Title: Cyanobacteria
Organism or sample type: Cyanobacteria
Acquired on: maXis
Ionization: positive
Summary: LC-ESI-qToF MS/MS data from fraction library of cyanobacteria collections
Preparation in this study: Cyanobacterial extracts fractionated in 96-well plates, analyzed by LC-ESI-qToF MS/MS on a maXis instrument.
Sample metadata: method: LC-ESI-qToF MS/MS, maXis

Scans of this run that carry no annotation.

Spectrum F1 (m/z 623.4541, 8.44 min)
{477.221, 442}
{503.245, 598}
{504.244, 428}
{515.241, 552}
{531.238, 983}
{549.256, 494}
{550.259, 647}
{551.263, 1000}
{559.231, 806}
{605.273, 806}

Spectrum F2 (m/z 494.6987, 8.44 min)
{177.104, 721}
{220.935, 770}
{240.275, 770}
{246.911, 819}
{357.001, 803}
{402.831, 1000}
{424.919, 770}
{452.099, 803}
{484.255, 738}
{494.693, 819}

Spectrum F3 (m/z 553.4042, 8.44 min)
{171.066, 550}
{206.100, 584}
{226.955, 539}
{280.899, 472}
{359.144, 652}
{399.216, 528}
{478.258, 539}
{515.432, 539}
{550.574, 550}
{551.354, 1000}

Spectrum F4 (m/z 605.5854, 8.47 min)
{503.235, 471}
{515.242, 727}
{531.243, 1000}
{532.240, 399}
{549.253, 500}
{550.258, 542}
{559.234, 676}
{560.240, 487}
{577.241, 458}
{591.258, 845}

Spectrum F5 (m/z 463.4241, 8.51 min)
{173.071, 643}
{199.102, 700}
{242.284, 1000}
{271.243, 714}
{277.193, 714}
{289.253, 985}
{390.653, 657}
{393.218, 686}
{430.756, 786}
{461.370, 657}

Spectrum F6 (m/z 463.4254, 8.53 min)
{97.064, 722}
{175.121, 722}
{189.166, 680}
{193.050, 750}
{195.118, 819}
{207.066, 778}
{330.265, 931}
{444.739, 695}
{447.272, 1000}
{460.793, 750}

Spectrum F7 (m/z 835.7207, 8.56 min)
{141.077, 641}
{239.178, 652}
{243.220, 798}
{333.254, 967}
{496.283, 607}
{517.278, 831}
{518.271, 685}
{549.291, 629}
{559.291, 1000}
{685.438, 719}

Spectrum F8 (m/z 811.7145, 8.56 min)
{177.051, 196}
{217.194, 168}
{313.281, 171}
{409.278, 164}
{517.281, 595}
{518.284, 472}
{659.373, 178}
{763.051, 175}
{807.494, 164}
{809.483, 1000}

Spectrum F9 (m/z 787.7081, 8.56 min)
{101.059, 383}
{217.124, 383}
{278.144, 331}
{307.224, 325}
{333.241, 338}
{377.155, 370}
{511.285, 669}
{517.275, 909}
{518.275, 442}
{785.483, 1000}

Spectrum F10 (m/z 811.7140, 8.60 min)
{253.168, 261}
{281.185, 314}
{334.238, 399}
{423.172, 255}
{517.275, 1000}
{518.276, 372}
{535.278, 298}
{653.469, 409}
{809.472, 612}
{809.530, 399}

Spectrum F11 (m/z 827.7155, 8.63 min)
{301.089, 359}
{315.106, 672}
{355.134, 322}
{373.122, 292}
{517.276, 1000}
{518.280, 298}
{589.294, 420}
{659.346, 396}
{699.396, 417}
{825.477, 902}

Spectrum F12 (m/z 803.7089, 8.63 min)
{133.102, 272}
{333.244, 319}
{413.210, 315}
{517.279, 362}
{589.297, 1000}
{645.350, 257}
{688.399, 300}
{715.396, 261}
{717.413, 261}
{801.466, 362}
